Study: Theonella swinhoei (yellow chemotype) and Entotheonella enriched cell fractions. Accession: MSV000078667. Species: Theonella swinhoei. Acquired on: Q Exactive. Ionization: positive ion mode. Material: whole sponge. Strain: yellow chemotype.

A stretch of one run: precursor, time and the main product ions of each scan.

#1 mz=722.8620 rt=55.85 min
157.1224[7%];
175.1330[17%];
184.0734[94%];
185.0770[11%];
233.1748[7%];
278.2842[7%];
297.2580[5%];
439.2032[25%];
440.2058[7%];
495.2658[100%];
496.2693[35%];
551.3286[42%];
552.3321[16%];
607.3907[7%]

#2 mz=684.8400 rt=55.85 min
149.0449[15%];
167.0555[10%];
225.0428[25%];
239.0948[23%];
285.0094[25%];
299.0614[17%];
341.0174[12%];
355.0698[21%];
356.0706[8%];
359.0282[100%];
360.0285[36%];
361.0262[21%];
446.3836[13%];
497.2719[10%]

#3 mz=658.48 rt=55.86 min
149.0235[9%];
157.1223[39%];
158.1255[6%];
159.1381[8%];
175.1329[100%];
176.1364[10%];
227.2000[23%];
228.2043[6%];
233.1745[42%];
291.2157[11%];
309.2784[10%];
447.2930[7%];
505.3360[7%];
563.3760[7%]

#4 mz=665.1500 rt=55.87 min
173.1326[3%];
285.0100[3%];
327.0766[3%];
359.0282[11%];
383.1403[10%];
384.1436[3%];
439.2029[41%];
440.2069[13%];
441.2092[3%];
495.2657[100%];
496.2689[45%];
497.2725[8%];
551.3285[15%];
552.3312[9%]

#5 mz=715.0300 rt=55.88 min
149.0235[41%];
157.1224[43%];
168.0785[50%];
175.1329[100%];
227.2003[41%];
233.1746[52%];
236.1491[88%];
460.3618[35%];
470.3846[35%];
474.3780[60%];
475.3811[25%];
488.3945[81%];
489.3985[39%];
712.6066[94%]

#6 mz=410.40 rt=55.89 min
95.0860[4%];
97.1016[3%];
107.0858[2%];
109.1016[5%];
121.1014[2%];
123.1171[2%];
133.1010[2%];
147.1169[3%];
149.0233[100%];
150.0267[12%];
151.1118[2%];
167.0339[9%]

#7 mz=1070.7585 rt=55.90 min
149.0233[5%];
383.1398[6%];
439.2029[32%];
440.2062[8%];
495.2657[100%];
496.2689[31%];
497.2722[4%];
551.3284[25%];
552.3317[10%];
607.3914[3%]

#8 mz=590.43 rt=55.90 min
173.1171[6%];
175.1330[100%];
176.1367[12%];
227.2001[8%];
233.1745[39%];
247.2056[7%];
290.2842[8%];
291.2177[8%];
309.2261[7%];
321.1679[8%];
367.2681[8%];
413.2655[25%];
414.2682[9%];
574.5560[7%]

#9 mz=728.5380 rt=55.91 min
175.1330[19%];
184.0734[14%];
233.1747[10%];
236.1492[15%];
270.2790[17%];
280.2997[16%];
298.3103[28%];
456.3682[9%];
474.3789[19%];
475.3822[9%];
488.3944[18%];
489.3979[8%];
550.5560[100%];
726.6242[22%]

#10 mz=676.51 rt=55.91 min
149.0235[19%];
157.1225[36%];
159.1380[4%];
175.1329[100%];
176.1360[9%];
184.0734[12%];
191.1428[12%];
233.1745[37%];
251.1852[4%];
291.2151[5%];
309.2263[5%];
509.2824[4%];
535.5081[12%];
549.3120[8%]

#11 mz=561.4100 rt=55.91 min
157.1223[36%];
159.1378[8%];
171.0990[37%];
173.0787[29%];
175.1329[92%];
176.1362[10%];
229.1582[10%];
233.1742[40%];
290.2838[10%];
291.2162[8%];
301.1405[17%];
413.2659[100%];
517.4588[12%];
524.4777[11%]

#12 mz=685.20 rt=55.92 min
149.0448[15%];
167.0556[10%];
221.0843[8%];
225.0429[26%];
239.0948[25%];
285.0093[25%];
286.0103[8%];
299.0615[18%];
341.0169[12%];
355.0698[21%];
359.0282[100%];
360.0286[38%];
361.0262[23%];
446.3837[12%]

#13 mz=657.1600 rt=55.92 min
149.0234[12%];
157.1224[47%];
159.1379[10%];
175.1329[100%];
176.1363[12%];
227.2004[33%];
233.1746[45%];
251.1846[6%];
291.2166[10%];
309.2262[8%];
367.2682[7%];
447.2920[7%];
505.3337[7%];
621.4180[7%]

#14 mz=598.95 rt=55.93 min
149.0235[49%];
157.1223[50%];
159.1380[11%];
167.0339[7%];
173.1175[6%];
175.1329[100%];
176.1365[11%];
227.2008[7%];
233.1746[43%];
251.1841[7%];
255.2321[11%];
291.2167[10%];
311.2950[6%];
563.3752[7%]

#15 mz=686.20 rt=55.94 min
149.0449[15%];
167.0555[12%];
225.0429[26%];
239.0948[23%];
285.0095[24%];
286.0098[9%];
299.0616[16%];
341.0169[9%];
355.0695[18%];
359.0282[100%];
360.0289[42%];
361.0264[28%];
446.3841[14%];
684.6133[9%]

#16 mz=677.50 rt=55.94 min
149.0233[19%];
157.1223[42%];
175.1329[100%];
176.1362[11%];
184.0737[19%];
233.1746[37%];
361.3190[13%];
379.3310[21%];
380.3172[15%];
397.3414[20%];
495.2633[10%];
511.2578[10%];
535.5081[11%];
549.3162[13%]

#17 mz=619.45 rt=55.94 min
133.0862[9%];
149.0234[16%];
157.1225[41%];
159.1382[8%];
173.1173[4%];
175.1329[100%];
176.1366[12%];
219.1741[12%];
227.2003[18%];
233.1744[36%];
251.1856[8%];
291.2164[8%];
309.2263[7%];
447.2904[7%]

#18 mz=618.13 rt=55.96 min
133.0861[7%];
149.0234[10%];
157.1223[47%];
159.1380[8%];
173.1176[7%];
175.1329[100%];
176.1360[10%];
219.1745[29%];
227.2005[10%];
233.1741[37%];
291.2151[9%];
309.2274[6%];
350.1279[7%];
367.2678[7%]

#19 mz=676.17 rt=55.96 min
149.0234[24%];
157.1224[40%];
159.1380[10%];
175.1329[100%];
176.1361[8%];
184.0733[12%];
233.1747[41%];
234.1782[6%];
291.2159[6%];
309.2270[6%];
367.2679[8%];
535.5084[7%];
549.3115[9%];
605.3773[6%]

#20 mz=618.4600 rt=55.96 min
149.0232[14%];
157.1224[45%];
159.1378[10%];
175.1330[100%];
176.1363[12%];
219.1742[24%];
227.2005[12%];
233.1745[40%];
251.1850[6%];
291.2153[9%];
309.2269[7%];
447.2893[8%];
505.3323[7%];
563.3745[7%]

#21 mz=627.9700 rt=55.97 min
175.1329[100%];
176.1361[8%];
227.2004[100%];
228.2050[13%];
233.1746[53%];
251.1850[6%];
285.0088[8%];
291.2161[11%];
299.0614[8%];
355.0695[12%];
367.2686[10%];
513.3459[15%];
514.3468[12%];
527.2828[9%]

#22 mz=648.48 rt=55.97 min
215.1648[6%];
227.2005[33%];
233.1747[100%];
234.1771[13%];
251.1850[17%];
278.2833[11%];
291.2161[32%];
309.2251[14%];
362.1399[7%];
367.2675[13%];
425.3103[6%];
465.3302[13%];
563.3746[6%];
646.4874[24%]

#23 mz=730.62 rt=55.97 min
175.1330[10%];
184.0733[100%];
233.1745[4%];
270.2789[18%];
271.2820[4%];
280.2995[16%];
281.3027[4%];
298.3100[30%];
299.3140[8%];
316.3208[6%];
532.5447[5%];
550.5556[85%];
551.5589[39%];
552.5623[5%]

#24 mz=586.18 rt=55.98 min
149.0233[25%];
157.1225[42%];
175.1330[100%];
176.1361[7%];
227.2004[97%];
228.2038[20%];
233.1745[35%];
239.1062[9%];
266.2839[12%];
267.2875[13%];
278.2838[49%];
279.2876[47%];
280.2910[15%];
313.2735[10%]

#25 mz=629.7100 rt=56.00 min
149.0234[98%];
150.0266[10%];
157.1224[46%];
159.1377[11%];
167.0339[11%];
175.1329[100%];
176.1361[7%];
177.0547[10%];
227.2002[90%];
228.2033[12%];
233.1745[42%];
299.0619[8%];
355.0664[7%];
413.2655[12%]

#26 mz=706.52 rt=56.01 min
157.1224[5%];
168.0784[5%];
175.1328[11%];
184.0733[100%];
185.0766[5%];
227.2006[8%];
233.1735[5%];
458.3828[3%];
495.2650[2%];
563.5035[7%];
564.5063[4%];
565.5181[13%];
566.5217[4%]

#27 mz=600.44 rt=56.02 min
173.1178[6%];
175.1329[100%];
176.1360[10%];
215.1638[4%];
233.1746[45%];
234.1777[4%];
251.1850[7%];
255.2316[8%];
291.2163[11%];
309.2270[8%];
367.2672[8%];
413.2634[8%];
447.2936[9%];
563.3747[6%]

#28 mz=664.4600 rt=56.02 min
173.1325[5%];
327.0771[2%];
383.1397[9%];
384.1415[2%];
439.2029[38%];
440.2063[14%];
441.2106[2%];
495.2656[100%];
496.2687[40%];
497.2726[8%];
551.3282[18%];
552.3314[8%]

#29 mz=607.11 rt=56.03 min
133.0861[10%];
149.0235[16%];
157.1223[45%];
159.1379[9%];
171.1382[7%];
175.1329[100%];
176.1363[10%];
227.2007[9%];
233.1749[35%];
265.9619[10%];
291.2160[8%];
309.2272[7%];
439.2025[7%];
495.2668[9%]

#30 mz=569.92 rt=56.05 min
118.0949[12%];
133.0860[11%];
149.0234[64%];
157.1223[49%];
175.1330[100%];
227.2004[68%];
228.2038[13%];
233.1751[36%];
264.2674[10%];
285.2422[11%];
299.2575[18%];
313.2712[22%];
422.8028[17%];
535.4717[14%]

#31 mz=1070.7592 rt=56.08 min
149.0233[8%];
173.1324[2%];
383.1401[5%];
439.2028[31%];
440.2060[9%];
495.2654[100%];
496.2686[34%];
497.2728[4%];
551.3282[26%];
552.3318[10%];
607.3914[3%]

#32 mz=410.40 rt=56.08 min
95.0861[4%];
97.1017[3%];
109.1015[4%];
147.1168[2%];
149.0234[100%];
150.0266[13%];
167.0339[9%]

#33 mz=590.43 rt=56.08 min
133.0861[15%];
149.0235[40%];
157.1225[46%];
159.1382[9%];
175.1330[100%];
176.1366[9%];
223.0631[8%];
225.0430[14%];
227.2009[10%];
233.1749[31%];
255.2315[8%];
290.2845[8%];
299.0620[9%];
413.2680[13%]

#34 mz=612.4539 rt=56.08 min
149.0235[27%];
157.1223[50%];
175.1329[100%];
176.1364[13%];
227.2004[82%];
233.1746[41%];
239.0947[19%];
285.0093[50%];
286.0082[14%];
299.0611[25%];
309.2786[36%];
355.0700[31%];
356.0699[18%];
501.3472[12%]

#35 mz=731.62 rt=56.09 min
175.1329[6%];
184.0734[86%];
185.0767[4%];
270.2788[25%];
271.2824[6%];
280.2996[22%];
281.3031[5%];
298.3101[39%];
299.3134[9%];
316.3209[6%];
532.5446[6%];
550.5558[100%];
551.5590[51%];
552.5622[13%]

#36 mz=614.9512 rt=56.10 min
173.1171[6%];
175.1330[100%];
176.1365[10%];
219.1744[16%];
227.2005[83%];
228.2039[14%];
233.1746[47%];
234.1780[7%];
291.2156[8%];
309.2787[62%];
310.2822[19%];
350.1277[7%];
413.2654[8%];
501.3469[9%]

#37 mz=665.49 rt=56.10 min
149.0448[4%];
175.1328[4%];
225.0430[5%];
239.0947[4%];
285.0090[7%];
359.0281[28%];
383.1408[11%];
439.2030[42%];
440.2062[16%];
495.2657[100%];
496.2690[45%];
497.2721[10%];
551.3282[16%];
552.3322[9%]

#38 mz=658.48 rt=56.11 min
149.0234[10%];
157.1224[41%];
159.1381[9%];
175.1329[100%];
176.1367[9%];
227.2004[21%];
233.1747[44%];
291.2162[9%];
367.2702[7%];
389.2490[7%];
447.2939[8%];
505.3327[9%];
563.3758[9%];
621.4172[8%]

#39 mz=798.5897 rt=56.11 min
57.0708[9%];
59.0500[6%];
71.0863[14%];
149.0234[100%];
150.0268[8%];
167.0339[10%]

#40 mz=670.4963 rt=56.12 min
149.0236[32%];
149.0448[31%];
157.1224[23%];
167.0556[28%];
175.1330[60%];
225.0428[39%];
227.2004[38%];
233.1749[32%];
239.0947[29%];
285.0092[35%];
359.0282[100%];
360.0286[91%];
361.0262[97%];
362.0262[33%]

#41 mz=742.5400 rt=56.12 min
157.1225[28%];
175.1329[75%];
184.0734[100%];
223.0635[16%];
225.0428[18%];
227.2005[12%];
233.1745[35%];
239.0950[18%];
297.2574[13%];
299.0613[39%];
355.0695[13%];
359.0279[22%];
413.2662[17%];
562.5556[26%]

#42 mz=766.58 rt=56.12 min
159.1168[3%];
167.0340[10%];
173.1326[2%];
175.1330[24%];
176.1362[3%];
184.0734[100%];
185.0791[7%];
186.0778[3%];
187.0752[4%];
199.1689[3%];
227.2005[4%];
233.1747[11%];
409.3468[3%];
623.5383[2%]

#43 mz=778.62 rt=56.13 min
167.0339[34%];
168.0372[4%];
175.1329[15%];
184.0734[100%];
227.2005[13%];
233.1751[8%];
241.1792[7%];
255.2323[9%];
256.2357[4%];
259.1894[6%];
285.0085[4%];
299.0616[4%];
311.2928[4%];
389.3893[8%]

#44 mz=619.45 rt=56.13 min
133.0859[6%];
149.0235[18%];
157.1224[46%];
159.1380[9%];
173.1175[6%];
175.1330[100%];
176.1367[13%];
227.2008[17%];
233.1745[41%];
234.1788[6%];
291.2165[10%];
309.2268[6%];
367.2684[7%];
447.2927[4%]

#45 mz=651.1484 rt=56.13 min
149.0234[16%];
157.1224[42%];
159.1380[8%];
175.1329[100%];
176.1360[9%];
223.0630[8%];
225.0427[13%];
227.2004[12%];
233.1746[41%];
283.2624[7%];
291.2155[9%];
299.0609[9%];
359.0282[24%];
360.0280[8%]

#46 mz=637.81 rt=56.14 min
149.0233[42%];
157.1223[38%];
159.1380[11%];
171.1016[9%];
175.1329[100%];
176.1360[11%];
233.1747[42%];
291.2162[11%];
367.2695[9%];
389.2508[10%];
447.2910[12%];
505.3339[12%];
563.3756[11%];
621.4199[11%]

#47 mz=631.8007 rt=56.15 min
133.0861[8%];
149.0233[53%];
157.1224[39%];
159.1380[10%];
167.0340[7%];
175.1329[100%];
176.1362[10%];
227.2003[8%];
233.1745[38%];
234.1768[6%];
251.1852[6%];
291.2123[8%];
309.2271[6%];
413.2657[6%]

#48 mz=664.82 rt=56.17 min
173.1325[5%];
175.1328[3%];
259.2420[3%];
359.0280[14%];
361.2729[4%];
363.2886[3%];
383.1407[9%];
439.2028[39%];
440.2065[14%];
495.2656[100%];
496.2687[41%];
497.2730[8%];
551.3286[21%];
552.3320[11%]

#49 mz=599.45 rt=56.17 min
149.0234[31%];
157.1224[46%];
159.1381[9%];
175.1329[100%];
176.1362[9%];
227.2007[27%];
233.1745[35%];
255.2318[10%];
291.2165[8%];
309.2781[19%];
389.2523[10%];
447.2921[11%];
505.3347[11%];
563.3760[10%]

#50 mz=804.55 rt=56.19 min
171.0054[4%];
175.1330[7%];
184.0734[64%];
189.0161[5%];
223.0636[2%];
233.1744[4%];
301.1407[29%];
302.1444[6%];
382.1696[3%];
413.2659[100%];
414.2692[31%];
415.2722[6%]

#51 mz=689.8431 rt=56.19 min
149.0234[41%];
157.1223[40%];
175.1329[100%];
184.0737[16%];
227.2003[24%];
233.1746[44%];
287.0063[11%];
359.0271[13%];
360.0286[15%];
361.0261[43%];
362.0265[27%];
363.0237[20%];
495.2660[9%];
551.5027[16%]

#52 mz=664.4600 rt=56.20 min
173.1326[6%];
175.1328[3%];
259.2420[4%];
361.2730[5%];
383.1405[9%];
439.2030[39%];
440.2065[12%];
441.2092[2%];
495.2657[100%];
496.2689[40%];
497.2722[7%];
551.3286[24%];
552.3319[11%];
607.3922[4%]

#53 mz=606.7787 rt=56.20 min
133.0860[12%];
149.0231[14%];
157.1224[42%];
159.1381[10%];
171.1382[7%];
175.1329[100%];
176.1362[9%];
217.1040[7%];
227.2005[7%];
233.1746[35%];
265.9611[8%];
266.9574[10%];
291.2147[9%];
309.2268[7%]

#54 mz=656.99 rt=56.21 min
149.0232[11%];
157.1224[39%];
159.1382[8%];
175.1330[100%];
176.1364[10%];
227.2005[26%];
233.1745[44%];
291.2160[10%];
309.2269[8%];
367.2693[7%];
389.2507[5%];
505.3336[6%];
563.3766[6%];
621.4233[6%]

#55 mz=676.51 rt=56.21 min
149.0234[22%];
157.1223[40%];
159.1380[11%];
173.1171[7%];
175.1329[100%];
176.1363[12%];
233.1747[46%];
251.1851[7%];
309.2260[8%];
367.2673[7%];
423.1717[10%];
549.3124[32%];
563.3774[7%];
605.3760[23%]

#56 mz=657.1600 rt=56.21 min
149.0233[14%];
157.1223[40%];
159.1381[10%];
175.1329[100%];
176.1364[10%];
227.2004[31%];
233.1747[41%];
234.1778[7%];
291.2164[10%];
309.2275[7%];
447.2932[8%];
505.3333[7%];
563.3791[8%];
621.4159[8%]

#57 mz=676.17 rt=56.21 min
149.0235[21%];
157.1223[40%];
159.1379[11%];
175.1328[100%];
176.1360[12%];
227.2007[8%];
233.1746[42%];
257.2473[11%];
291.2166[8%];
423.1705[8%];
507.5125[9%];
509.2815[8%];
549.3134[28%];
605.3741[23%]

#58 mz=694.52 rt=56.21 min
149.0233[51%];
157.0860[22%];
157.1223[34%];
167.0341[8%];
175.1329[86%];
176.1362[9%];
184.0733[10%];
227.2006[11%];
233.1745[42%];
291.2174[9%];
446.3844[21%];
458.3835[100%];
495.2652[8%];
511.2610[9%]

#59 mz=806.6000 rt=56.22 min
175.1331[3%];
184.0734[100%];
185.0768[6%];
301.1407[4%];
302.1436[3%];
413.2663[11%];
414.2693[12%];
415.2718[3%]

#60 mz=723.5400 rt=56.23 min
157.1224[11%];
175.1330[30%];
184.0733[100%];
185.0768[18%];
233.1744[14%];
236.1491[12%];
439.2025[8%];
474.3789[21%];
484.3994[46%];
485.4024[16%];
486.3773[15%];
495.2655[41%];
496.2689[14%];
551.3286[17%]
